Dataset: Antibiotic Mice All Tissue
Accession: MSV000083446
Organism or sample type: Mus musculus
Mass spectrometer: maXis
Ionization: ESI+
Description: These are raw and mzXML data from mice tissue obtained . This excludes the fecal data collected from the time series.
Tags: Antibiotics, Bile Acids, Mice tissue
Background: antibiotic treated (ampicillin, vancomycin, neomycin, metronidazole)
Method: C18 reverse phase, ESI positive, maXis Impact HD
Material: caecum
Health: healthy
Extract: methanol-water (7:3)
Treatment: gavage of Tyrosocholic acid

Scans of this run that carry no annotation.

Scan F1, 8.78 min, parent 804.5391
86.0944:43 104.1091:59 146.9806:173 184.0724:999 185.0721:53 283.9947:134 621.4886:79 745.4539:54 804.5397:84

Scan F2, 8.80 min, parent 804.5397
146.9816:216 147.0991:45 184.0701:999 465.2405:42 599.4943:57 621.4782:105 745.4725:58 804.5487:118

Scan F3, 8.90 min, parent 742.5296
94.0673:65 95.0872:47 97.0981:45 133.0841:68 135.1154:50 173.1400:47 184.0743:166 197.1336:50 219.2160:57 247.2232:42 263.1329:44 263.2302:78 318.1751:43 381.2902:999 382.2957:303 383.2920:54 459.3401:43 558.4759:53 601.5182:198 602.5018:114 602.5388:70

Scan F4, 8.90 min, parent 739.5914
164.0054:76 184.0641:64 381.1653:40 381.2909:999 382.2998:195 383.3022:47 576.4958:40 601.5112:105

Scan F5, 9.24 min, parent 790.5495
117.0932:57 127.0714:51 133.0815:57 184.0717:999 185.0771:119 224.1624:57 273.1996:55 604.4859:69 605.5433:106 732.3601:58

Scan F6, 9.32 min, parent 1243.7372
204.0851:183 366.1360:999 367.1425:157 626.5279:42

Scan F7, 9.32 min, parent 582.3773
227.1151:56 269.1017:79 271.1053:74 285.1185:44 286.1258:310 287.1279:41 299.1342:999 300.1353:107

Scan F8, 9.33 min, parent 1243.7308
146.1020:50 181.2209:45 204.0830:83 366.0917:112 366.1357:999 367.0802:48 367.1343:172 663.1122:40 1158.0347:42

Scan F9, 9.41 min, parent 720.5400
115.0742:42 149.0858:60 157.1014:79 159.1367:94 176.1267:41 177.1611:48 184.0710:231 189.1588:42 203.1706:97 213.1610:52 269.1793:43 269.2142:71 273.7057:41 279.2704:119 284.2874:47 331.2073:58 332.2632:41 361.2118:53 361.2693:999 362.2824:42 364.2127:59 364.2566:262 438.2899:47 475.3322:46 484.2619:51 575.4955:73 583.5001:146 718.5126:48

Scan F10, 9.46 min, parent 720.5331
115.0751:81 129.0915:73 184.0690:188 186.1242:52 199.1525:47 203.1789:107 223.2033:43 233.1666:113 264.1639:41 269.1569:62 306.2471:43 361.2662:999 364.2532:252 369.7444:41 376.2980:48 389.2428:54 438.2833:71 523.4960:41 583.5000:123 718.5250:47

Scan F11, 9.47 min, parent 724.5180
105.0703:47 107.0791:44 130.0584:42 131.0844:42 149.1290:47 157.0987:48 159.1404:45 203.1751:185 266.2812:60 269.2218:95 279.2655:94 280.2618:49 330.2773:51 337.2682:41 361.2679:999 362.2682:158 364.2516:217 365.2599:74 438.3033:49 583.4988:58

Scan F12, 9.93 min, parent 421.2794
238.0697:47 251.0791:999 252.0794:133 253.0805:64 308.1436:42 321.1544:144 322.1549:41 350.1945:96

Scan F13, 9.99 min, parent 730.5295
125.0912:73 175.1337:62 184.0718:999 193.1187:52 214.1722:73 264.2320:52 282.2767:222 300.2859:73 313.1953:80 554.5128:102 572.5294:55

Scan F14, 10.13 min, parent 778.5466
146.9801:115 184.0703:999 219.2043:66 220.1771:57 225.0610:57 285.0062:67 299.0574:140 355.0661:92 357.0585:78 359.0154:120 361.0139:68 387.2745:112 391.2835:82 433.0828:54 445.1180:78 522.3367:63 614.5725:52

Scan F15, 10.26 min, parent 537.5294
281.2874:137 282.2757:999 283.2784:194 299.3018:101

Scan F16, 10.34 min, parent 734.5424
99.0837:302 109.0980:217 117.0901:903 142.9374:231 159.1179:334 175.1288:999 177.1254:231 184.0608:231 215.1529:423 233.1701:715 311.2499:213 349.2459:356 365.2641:231 398.2759:256 407.2970:252 408.2593:231 447.2825:263 572.5285:356 585.4041:228 732.5318:231

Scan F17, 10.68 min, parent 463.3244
239.0788:162 251.0779:999 252.0823:267 253.0850:44 350.1904:94 351.1985:189 352.2064:95 363.1984:109

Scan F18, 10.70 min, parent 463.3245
239.0777:182 251.0775:999 252.0824:225 322.1618:41 350.1937:114 351.2045:149 352.2062:47 363.2003:97 463.3250:47

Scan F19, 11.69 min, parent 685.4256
82.9458:25 135.0006:24 176.0461:22 176.0660:25 194.0152:23 204.0529:24 216.9171:41 226.9406:36 295.0753:25 495.3378:33 553.3242:21 620.4388:24 685.4283:999

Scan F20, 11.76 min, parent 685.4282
552.3176:5 553.3301:12 685.4281:999

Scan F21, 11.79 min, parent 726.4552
685.4315:999 686.4400:476 687.4297:122

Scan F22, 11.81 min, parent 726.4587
685.4250:999 686.4282:446 687.4361:103

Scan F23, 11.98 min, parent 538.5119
176.0622:68 177.0117:52 197.9757:57 252.2612:148 256.2686:48 264.2644:999 265.2641:208 282.2716:91

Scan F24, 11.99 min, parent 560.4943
176.0678:39 231.1229:33 379.0669:39 502.3034:34 560.4952:999

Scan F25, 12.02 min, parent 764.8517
87.0461:66 101.0677:115 158.9636:224 226.9464:999 316.9644:54 380.2226:55 560.4488:75 560.4976:253 561.5173:64 640.4725:48 710.6359:71

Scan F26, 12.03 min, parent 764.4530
158.9639:475 159.9785:67 216.9188:44 226.9485:999 274.2047:40 294.9463:53 365.1847:45 451.1510:45 495.2631:41 560.4990:231 561.5038:126 679.4413:41

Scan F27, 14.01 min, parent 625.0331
477.9891:45 540.0065:139 558.0184:44 622.0299:999 623.0330:263
